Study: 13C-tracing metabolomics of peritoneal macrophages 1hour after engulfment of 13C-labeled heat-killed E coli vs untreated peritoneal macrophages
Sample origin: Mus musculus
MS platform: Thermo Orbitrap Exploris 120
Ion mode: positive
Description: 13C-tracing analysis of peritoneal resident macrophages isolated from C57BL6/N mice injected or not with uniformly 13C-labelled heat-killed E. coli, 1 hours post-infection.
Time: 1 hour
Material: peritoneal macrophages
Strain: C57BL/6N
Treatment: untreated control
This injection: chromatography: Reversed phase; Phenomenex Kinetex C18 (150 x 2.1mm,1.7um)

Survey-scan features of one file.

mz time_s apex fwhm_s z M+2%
88.509 284 9.3e5 4 - -
143.959 284 9.7e4 4 - -
98.014 284 1.3e6 4 - -
118.528 284 8.4e5 2 - -
184.986 284 4.9e5 5 - -
81.521 285 7.1e5 16 - -
68.993 285 5.7e5 1 - -
90.507 285 3.5e5 3 - -
111.020 285 1.4e6 8 - -
112.018 286 5.7e5 13 - -
115.964 286 1.8e5 2 - -
90.507 287 2.8e5 2 - -
101.012 287 7.4e4 8 - -
184.985 287 4.9e5 1 - -
119.029 287 9.9e4 3 - -
115.964 288 1.8e5 2 - -
112.520 288 6.3e4 3 - -
184.985 288 5.3e5 1 - -
68.993 288 5.2e5 5 - -
96.961 288 1.2e5 18 - -
158.964 288 1.1e5 2 - -
90.507 289 3.3e5 2 - -
87.506 289 6.6e4 2 - -
119.029 290 7.6e4 2 - -
115.964 291 1.6e5 1 - -
98.014 291 1.2e6 2 - -
119.029 292 1.1e5 3 - -
68.993 292 7.5e5 3 - -
98.514 292 3.3e5 5 - -
78.500 292 6.2e4 4 - -
110.023 292 6.2e4 3 - -
182.991 292 6.1e4 7 - -
156.991 294 1.0e5 5 - -
68.993 294 5.4e5 1 - -
90.507 294 3.7e5 5 - -
143.959 295 8.8e4 4 - -
176.972 295 1.4e6 4 - -
115.964 295 1.6e5 3 - -
119.029 295 8.2e4 4 - -
97.969 296 6.1e4 6 - -
90.507 296 3.0e5 1 - -
112.018 297 4.9e5 2 - -
81.521 298 6.9e5 3 - -
119.029 298 8.3e4 2 - -
184.986 298 4.8e5 2 - -
143.959 298 8.6e4 2 - -
